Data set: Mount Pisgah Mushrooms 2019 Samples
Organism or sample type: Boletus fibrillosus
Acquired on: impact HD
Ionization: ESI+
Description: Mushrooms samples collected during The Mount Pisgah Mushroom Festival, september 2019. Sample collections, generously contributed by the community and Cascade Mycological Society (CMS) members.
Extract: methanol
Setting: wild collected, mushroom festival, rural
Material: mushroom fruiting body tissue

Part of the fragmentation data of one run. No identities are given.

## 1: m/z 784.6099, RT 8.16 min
124.973, 13 | 142.101, 11 | 184.054, 774 | 185.056, 47 | 207.980, 66 |
345.268, 13 | 393.292, 17 | 395.309, 15 | 415.274, 47 | 417.290, 37 |
418.294, 11 | 419.302, 18 | 446.359, 17 | 502.345, 21 | 575.501, 14 |
681.544, 19 | 695.521, 12 | 697.539, 999 | 698.543, 498 | 699.546, 129 |
700.549, 25 | 710.571, 153 | 711.575, 67 | 712.581, 19 | 725.534, 20 |
739.427, 21 | 782.569, 61 | 784.610, 686

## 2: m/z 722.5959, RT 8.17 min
84.051, 87 | 102.027, 82 | 120.940, 82 | 130.061, 264 | 222.116, 123 |
223.121, 46 | 265.242, 47 | 380.302, 99 | 460.358, 446 | 461.361, 138 |
484.358, 257 | 485.361, 79 | 599.500, 112 | 600.505, 67 | 601.518, 277 |
602.520, 78 | 603.530, 45 | 604.524, 42 | 621.484, 110 | 622.492, 58 |
623.504, 330 | 624.507, 148 | 676.584, 43 | 685.433, 89 | 719.453, 109 |
720.470, 73 | 720.603, 42 | 722.595, 999

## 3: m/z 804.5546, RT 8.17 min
86.068, 60 | 146.960, 676 | 176.047, 82 | 465.237, 56 | 502.322, 48 |
524.310, 48 | 559.509, 58 | 575.499, 59 | 599.507, 300 | 600.508, 112 |
621.485, 735 | 622.486, 413 | 623.491, 101 | 686.622, 61 | 713.531, 67 |
714.518, 99 | 715.517, 70 | 717.445, 270 | 718.446, 143 | 736.624, 186 |
737.627, 48 | 745.476, 611 | 746.481, 303 | 747.489, 49 | 765.437, 221 |
801.584, 999 | 802.588, 791 | 804.558, 749

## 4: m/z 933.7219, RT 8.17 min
206.023, 13 | 317.199, 62 | 318.204, 17 | 319.211, 15 | 611.452, 17 |
621.491, 18 | 637.487, 29 | 638.482, 19 | 639.498, 33 | 640.510, 15 |
651.461, 40 | 653.470, 15 | 736.605, 14 | 739.435, 17 | 743.463, 12 |
745.476, 12 | 758.594, 46 | 759.593, 32 | 762.623, 23 | 784.606, 48 |
785.610, 26 | 804.556, 20 | 805.557, 13 | 877.696, 15 | 930.682, 11 |
930.745, 17 | 931.700, 72 | 933.723, 999

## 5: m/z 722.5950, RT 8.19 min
84.051, 142 | 102.026, 64 | 120.941, 78 | 130.061, 321 | 222.116, 220 |
263.219, 50 | 380.307, 89 | 460.359, 405 | 461.366, 128 | 484.355, 309 |
485.361, 116 | 599.504, 105 | 600.505, 79 | 601.516, 241 | 602.520, 73 |
603.522, 46 | 621.488, 209 | 622.481, 71 | 623.501, 368 | 624.501, 180 |
676.585, 75 | 677.593, 51 | 685.434, 58 | 719.451, 152 | 719.586, 64 |
720.454, 70 | 720.514, 49 | 722.594, 999

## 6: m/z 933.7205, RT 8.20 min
179.121, 13 | 184.958, 12 | 277.202, 14 | 317.197, 42 | 318.204, 15 |
599.497, 22 | 600.495, 10 | 615.492, 11 | 637.478, 21 | 638.492, 17 |
639.494, 32 | 640.500, 21 | 651.456, 31 | 652.459, 13 | 653.473, 17 |
671.532, 15 | 697.548, 11 | 739.432, 10 | 758.595, 48 | 759.602, 19 |
762.622, 23 | 784.604, 22 | 785.611, 15 | 843.657, 10 | 930.764, 13 |
931.234, 10 | 931.703, 58 | 933.722, 999

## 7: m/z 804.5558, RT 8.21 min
86.067, 73 | 132.077, 49 | 146.959, 717 | 242.048, 56 | 465.228, 83 |
575.506, 56 | 599.506, 250 | 600.503, 92 | 621.483, 707 | 622.489, 320 |
623.491, 68 | 639.502, 48 | 714.511, 89 | 715.539, 92 | 717.444, 190 |
718.446, 83 | 736.616, 106 | 737.609, 54 | 739.420, 50 | 740.434, 50 |
745.485, 453 | 746.484, 280 | 747.491, 69 | 765.445, 128 | 766.442, 67 |
801.585, 999 | 802.584, 638 | 804.558, 640

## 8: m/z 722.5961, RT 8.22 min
84.050, 122 | 120.939, 109 | 130.062, 290 | 131.063, 48 | 186.093, 53 |
222.117, 118 | 364.270, 46 | 380.312, 75 | 460.356, 474 | 461.357, 125 |
484.360, 255 | 485.361, 149 | 575.503, 70 | 599.501, 79 | 600.507, 88 |
601.518, 401 | 602.523, 116 | 603.528, 73 | 621.487, 112 | 622.485, 61 |
623.505, 310 | 624.498, 121 | 625.502, 63 | 676.607, 57 | 685.430, 67 |
719.451, 99 | 719.606, 51 | 722.594, 999

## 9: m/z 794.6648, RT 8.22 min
118.060, 16 | 122.072, 11 | 176.011, 15 | 194.985, 11 | 195.084, 14 |
221.096, 19 | 236.135, 42 | 456.364, 22 | 457.372, 11 | 474.373, 182 |
475.380, 49 | 480.350, 11 | 498.377, 69 | 499.377, 19 | 530.437, 45 |
531.441, 25 | 576.496, 11 | 713.520, 14 | 736.469, 11 | 736.610, 999 |
737.614, 536 | 738.620, 108 | 739.618, 18 | 763.426, 11 | 791.399, 13 |
791.529, 11 | 792.563, 14 | 792.676, 132

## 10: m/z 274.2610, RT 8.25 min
70.033, 53 | 88.046, 66 | 106.059, 40 | 212.218, 38 | 218.056, 37 |
254.231, 50 | 256.251, 143 | 274.261, 999

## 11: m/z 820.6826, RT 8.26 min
165.067, 24 | 181.104, 29 | 236.133, 38 | 393.304, 23 | 473.106, 20 |
474.382, 22 | 498.388, 38 | 499.379, 21 | 500.392, 147 | 501.392, 23 |
539.369, 36 | 671.523, 174 | 672.524, 136 | 684.560, 28 | 689.636, 21 |
736.608, 66 | 758.591, 245 | 759.598, 264 | 760.596, 56 | 762.626, 999 |
763.628, 517 | 764.632, 140 | 765.643, 32 | 816.626, 23 | 817.601, 46 |
818.560, 23 | 818.635, 36 | 818.694, 39

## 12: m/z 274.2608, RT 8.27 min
88.047, 66 | 102.066, 51 | 105.043, 70 | 106.059, 91 | 212.222, 58 |
230.123, 50 | 230.232, 48 | 256.246, 184 | 274.261, 999
